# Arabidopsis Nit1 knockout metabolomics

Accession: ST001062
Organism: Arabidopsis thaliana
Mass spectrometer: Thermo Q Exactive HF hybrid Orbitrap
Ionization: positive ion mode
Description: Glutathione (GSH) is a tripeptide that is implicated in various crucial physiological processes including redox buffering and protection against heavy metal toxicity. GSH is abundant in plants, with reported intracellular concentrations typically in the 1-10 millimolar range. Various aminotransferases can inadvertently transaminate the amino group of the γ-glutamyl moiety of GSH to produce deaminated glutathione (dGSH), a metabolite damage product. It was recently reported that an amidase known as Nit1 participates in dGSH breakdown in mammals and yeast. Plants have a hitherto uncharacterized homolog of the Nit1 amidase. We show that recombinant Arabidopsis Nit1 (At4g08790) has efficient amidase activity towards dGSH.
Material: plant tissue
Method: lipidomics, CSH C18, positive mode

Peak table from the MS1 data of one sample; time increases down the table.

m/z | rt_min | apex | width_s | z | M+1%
727.6739 | 9.54 | 4.4e6 | 4 | 1 | 49
890.0501 | 9.54 | 8.0e5 | 4 | 1 | 33
387.3992 | 9.54 | 6.0e5 | 4 | 1 | 38
415.4305 | 9.54 | 5.0e5 | 4 | 1 | 38
896.7886 | 9.55 | 1.5e6 | 3 | 1 | 59
1068.3505 | 9.55 | 1.6e6 | 4 | 1 | 104
1021.7998 | 9.59 | 2.7e6 | 4 | 1 | 76
780.6666 | 9.59 | 8.9e5 | 4 | 1 | 63
749.6240 | 9.59 | 8.3e5 | 4 | 1 | 49
981.8065 | 9.59 | 8.2e5 | 4 | 1 | 67
969.8043 | 9.59 | 5.3e5 | 11 | - | -
844.7400 | 9.59 | 5.3e5 | 8 | 1 | 67
965.8528 | 9.59 | 5.0e5 | 8 | - | -
773.7013 | 9.59 | 9.6e5 | 4 | 1 | 28
676.6039 | 9.61 | 1.6e6 | 4 | 1 | 49
477.4461 | 9.61 | 1.1e6 | 4 | 1 | 38
381.3519 | 9.61 | 9.7e5 | 4 | 1 | 36
682.6511 | 9.61 | 7.1e5 | 4 | 1 | 53
777.6528 | 9.61 | 5.6e5 | 4 | - | -
970.8073 | 9.61 | 5.1e5 | 11 | - | -
681.5592 | 9.62 | 1.6e6 | 4 | 1 | 46
133.5901 | 9.62 | 8.7e5 | 4 | 3 | 32
133.7013 | 9.62 | 6.7e5 | 4 | 3 | 20
133.8122 | 9.62 | 4.9e5 | 4 | - | -
896.6749 | 9.64 | 5.6e5 | 5 | 1 | 39
812.6387 | 9.64 | 1.1e6 | 4 | 1 | 60
795.6119 | 9.65 | 9.2e5 | 4 | 1 | 68
658.6144 | 9.66 | 8.5e5 | 4 | - | -
214.1019 | 9.67 | 1.4e6 | 8 | - | -
772.6977 | 9.68 | 1.7e6 | 3 | 1 | 65
611.5562 | 9.68 | 6.4e5 | 14 | - | -
659.6179 | 9.68 | 5.3e5 | 4 | - | -
891.6853 | 9.68 | 5.2e5 | 4 | 1 | 81
940.8344 | 9.69 | 5.2e5 | 4 | 1 | 66
901.7269 | 9.70 | 5.0e6 | 5 | 1 | 62
994.8599 | 9.70 | 2.3e6 | 6 | 1 | 69
965.8528 | 9.70 | 5.0e5 | 6 | 1 | 74
999.8151 | 9.72 | 1.1e6 | 6 | 1 | 84
964.8492 | 9.72 | 7.3e5 | 5 | - | -
996.8667 | 9.72 | 6.9e5 | 6 | - | -
1008.8763 | 9.72 | 5.1e5 | 4 | - | -
141.0006 | 9.75 | 4.2e6 | 11 | - | -
214.1056 | 9.75 | 6.6e5 | 8 | - | -
214.1018 | 9.76 | 1.4e6 | 10 | - | -
682.6510 | 9.79 | 4.6e6 | 7 | 1 | 53
927.7427 | 9.79 | 3.4e6 | 4 | 1 | 64
679.6189 | 9.79 | 2.0e6 | 2 | 1 | 56
708.6663 | 9.79 | 8.7e5 | 4 | - | -
709.6691 | 9.79 | 7.4e5 | 4 | - | -
966.8260 | 9.83 | 9.5e5 | 5 | 1 | 95
381.3521 | 9.83 | 5.4e5 | 3 | 1 | 16
857.7522 | 9.84 | 2.5e6 | 4 | 1 | 76
817.7596 | 9.84 | 2.1e6 | 4 | 1 | 62
673.5929 | 9.84 | 1.5e6 | 5 | 1 | 47
834.7866 | 9.84 | 9.5e5 | 4 | 1 | 60
676.6039 | 9.84 | 9.3e5 | 4 | 1 | 53
214.0803 | 9.86 | 1.9e6 | 38 | - | -
687.6074 | 9.87 | 1.0e6 | 7 | 1 | 55
992.8797 | 9.87 | 5.4e5 | 7 | 1 | 78
160.0759 | 9.87 | 5.1e5 | 4 | - | -
812.7292 | 9.89 | 4.0e6 | 4 | 1 | 68
545.5091 | 9.89 | 1.9e6 | 4 | 1 | 45
817.6854 | 9.89 | 1.0e6 | 3 | 1 | 53
711.5498 | 9.89 | 5.9e5 | 4 | 1 | 60
1022.8914 | 9.89 | 5.1e5 | 10 | - | -
131.1626 | 9.90 | 2.4e6 | 17 | - | -
214.1020 | 9.91 | 1.3e6 | 9 | - | -
214.1057 | 9.91 | 5.9e5 | 2 | - | -
692.6264 | 9.91 | 4.3e6 | 4 | 1 | 18
297.2581 | 9.91 | 1.7e6 | 4 | - | -
664.6036 | 9.91 | 1.2e6 | 3 | - | -
424.7939 | 9.91 | 6.5e5 | 4 | 2 | 46
271.2425 | 9.91 | 6.3e5 | 5 | 1 | 18
1143.3700 | 9.92 | 2.4e6 | 3 | 1 | 92
1142.3691 | 9.92 | 2.0e6 | 3 | - | -
191.1796 | 9.92 | 1.4e6 | 3 | - | -
369.3522 | 9.92 | 1.0e6 | 3 | 1 | 26
665.6065 | 9.92 | 8.8e5 | 3 | - | -
257.2267 | 9.92 | 7.5e5 | 4 | 1 | 14
285.2582 | 9.92 | 6.1e5 | 4 | 1 | 13
327.3050 | 9.92 | 5.6e5 | 7 | 1 | 18
177.1641 | 9.92 | 5.3e5 | 4 | - | -
163.1483 | 9.92 | 5.1e5 | 4 | - | -
203.1797 | 9.93 | 1.8e6 | 4 | 1 | 16
217.1952 | 9.93 | 8.0e5 | 4 | - | -
725.5647 | 9.93 | 7.5e5 | 4 | 1 | 60
205.1955 | 9.93 | 6.6e5 | 3 | - | -
299.2737 | 9.93 | 5.3e5 | 4 | - | -
722.6824 | 9.96 | 5.6e5 | 7 | - | -
545.5091 | 10.01 | 3.3e6 | 4 | 1 | 50
672.6301 | 10.01 | 1.3e6 | 5 | 1 | 48
477.4463 | 10.01 | 9.3e5 | 4 | - | -
226.9516 | 10.01 | 8.4e5 | 49 | - | -
779.6685 | 10.01 | 5.5e5 | 3 | 1 | 78
413.2667 | 10.02 | 2.3e6 | 6 | - | -
817.6847 | 10.02 | 8.8e5 | 4 | 1 | 68
323.1970 | 10.03 | 4.9e5 | 6 | - | -
414.2701 | 10.03 | 5.6e5 | 7 | - | -
851.7114 | 10.07 | 1.3e6 | 4 | 1 | 60
846.7559 | 10.08 | 4.5e6 | 4 | 1 | 57
903.7425 | 10.08 | 4.0e6 | 4 | 1 | 57
209.0811 | 10.08 | 1.4e6 | 4 | - | -
381.3521 | 10.08 | 1.3e6 | 4 | 1 | 30
839.6693 | 10.08 | 1.2e6 | 4 | 1 | 63
710.6818 | 10.08 | 9.6e5 | 3 | 1 | 52
350.2546 | 10.08 | 7.9e5 | 21 | - | -
1010.8916 | 10.08 | 7.8e5 | 3 | 1 | 65
942.8498 | 10.08 | 6.2e5 | 3 | 1 | 64
774.7134 | 10.08 | 2.6e6 | 3 | 1 | 60
687.6089 | 10.08 | 2.0e6 | 2 | 1 | 53
670.6508 | 10.08 | 1.5e6 | 4 | 1 | 52
327.3050 | 10.08 | 9.3e5 | 4 | - | -
806.5343 | 10.08 | 6.6e5 | 5 | 1 | 43
167.0341 | 10.08 | 5.7e5 | 6 | - | -
661.5932 | 10.08 | 5.6e5 | 2 | 1 | 17
341.3208 | 10.08 | 5.5e5 | 5 | - | -
279.2322 | 10.08 | 5.2e5 | 3 | - | -
217.1951 | 10.09 | 7.0e5 | 4 | 1 | 11
214.1057 | 10.09 | 5.6e5 | 9 | - | -
214.1019 | 10.10 | 1.4e6 | 7 | - | -
214.0742 | 10.10 | 6.6e5 | 23 | - | -
1014.8288 | 10.12 | 5.1e6 | 5 | 1 | 83
1022.8911 | 10.12 | 2.0e6 | 6 | 1 | 79
203.1796 | 10.12 | 1.9e6 | 4 | - | -
299.2737 | 10.12 | 1.9e6 | 3 | 1 | 19
1019.7841 | 10.12 | 1.5e6 | 3 | 1 | 79
339.3051 | 10.12 | 9.3e5 | 3 | 1 | 11
219.2110 | 10.12 | 9.2e5 | 3 | 1 | 22
690.6197 | 10.12 | 8.9e5 | 4 | 1 | 54
245.2268 | 10.12 | 8.7e5 | 3 | - | -
205.1955 | 10.12 | 8.2e5 | 3 | - | -
271.2424 | 10.12 | 8.1e5 | 4 | - | -
163.1482 | 10.12 | 7.3e5 | 3 | - | -
1028.8500 | 10.12 | 6.9e5 | 5 | - | -
231.2109 | 10.12 | 6.3e5 | 4 | - | -
191.1795 | 10.12 | 6.2e5 | 4 | - | -
739.5805 | 10.12 | 6.0e5 | 2 | 1 | 58
177.1640 | 10.12 | 5.9e5 | 4 | - | -
784.5489 | 10.12 | 5.3e5 | 2 | 1 | 35
285.2581 | 10.12 | 5.0e5 | 4 | - | -
747.6085 | 10.13 | 1.1e6 | 5 | 1 | 59
141.0006 | 10.14 | 4.4e6 | 21 | - | -
160.0759 | 10.15 | 6.4e5 | 3 | - | -
994.8875 | 10.15 | 6.0e5 | 5 | 1 | 58
1027.8462 | 10.16 | 7.8e5 | 5 | - | -
929.7578 | 10.17 | 4.8e6 | 3 | 1 | 64
681.6341 | 10.18 | 2.4e6 | 4 | 1 | 53
214.0743 | 10.18 | 6.1e5 | 5 | - | -
216.9230 | 10.18 | 6.0e5 | 9 | - | -
413.2667 | 10.19 | 1.9e6 | 7 | 1 | 26
686.6459 | 10.20 | 3.2e6 | 4 | 1 | 56
754.7293 | 10.20 | 2.3e6 | 4 | 1 | 67
759.6846 | 10.20 | 1.6e6 | 4 | 1 | 51
131.1625 | 10.21 | 2.4e6 | 6 | - | -
425.8019 | 10.21 | 6.7e5 | 7 | 1 | 26
795.7364 | 10.22 | 7.2e5 | 4 | 1 | 77
950.8183 | 10.23 | 1.2e6 | 5 | - | -
756.7490 | 10.23 | 6.0e5 | 3 | - | -
951.8209 | 10.25 | 6.6e5 | 7 | - | -
994.8580 | 10.26 | 4.3e6 | 3 | 1 | 81
999.8119 | 10.26 | 1.9e6 | 3 | 1 | 74
209.0811 | 10.26 | 1.4e6 | 6 | 1 | 15
749.6241 | 10.26 | 1.4e6 | 3 | 1 | 47
191.0706 | 10.26 | 1.1e6 | 8 | - | -
814.7449 | 10.26 | 8.8e5 | 3 | 1 | 74
926.8104 | 10.26 | 6.5e5 | 3 | 1 | 29
381.3521 | 10.26 | 6.3e5 | 3 | 1 | 23
959.8222 | 10.26 | 5.0e5 | 4 | 1 | 91
214.1003 | 10.28 | 1.0e6 | 17 | - | -
396.3712 | 10.31 | 5.5e6 | 5 | - | -
173.1555 | 10.31 | 2.7e6 | 3 | 2 | 11
845.7162 | 10.31 | 2.3e6 | 3 | 1 | 62
131.1624 | 10.31 | 2.1e6 | 2 | - | -
675.6089 | 10.31 | 1.7e6 | 3 | 1 | 52
173.1603 | 10.31 | 1.6e6 | 4 | 2 | 15
710.6817 | 10.31 | 1.5e6 | 4 | 1 | 47
713.5640 | 10.31 | 1.5e6 | 4 | 1 | 50
1071.9848 | 10.31 | 1.4e6 | 3 | 1 | 52
299.2736 | 10.31 | 1.4e6 | 5 | 1 | 20
173.4063 | 10.31 | 1.3e6 | 4 | - | -
285.2580 | 10.31 | 1.3e6 | 5 | - | -
161.1326 | 10.31 | 1.2e6 | 4 | - | -
243.2109 | 10.31 | 1.2e6 | 4 | - | -
257.2266 | 10.31 | 1.1e6 | 5 | - | -
147.1170 | 10.31 | 1.1e6 | 3 | - | -
1005.8041 | 10.31 | 9.8e5 | 4 | 1 | 99
327.3048 | 10.31 | 8.4e5 | 5 | 1 | 20
173.4111 | 10.31 | 8.4e5 | 4 | - | -
175.1484 | 10.31 | 8.2e5 | 3 | - | -
755.5480 | 10.31 | 6.0e5 | 5 | 1 | 40
313.2895 | 10.31 | 5.3e5 | 5 | - | -
177.1641 | 10.31 | 5.3e5 | 5 | - | -
325.2896 | 10.31 | 5.0e5 | 3 | - | -
287.2738 | 10.31 | 5.0e5 | 1 | - | -
297.2581 | 10.32 | 1.5e6 | 5 | 1 | 23
719.6474 | 10.32 | 5.4e5 | 5 | - | -
135.1170 | 10.33 | 7.7e5 | 5 | - | -
693.7096 | 10.33 | 7.4e5 | 4 | - | -
203.1797 | 10.35 | 2.8e6 | 3 | 1 | 10
191.1795 | 10.35 | 1.9e6 | 3 | - | -
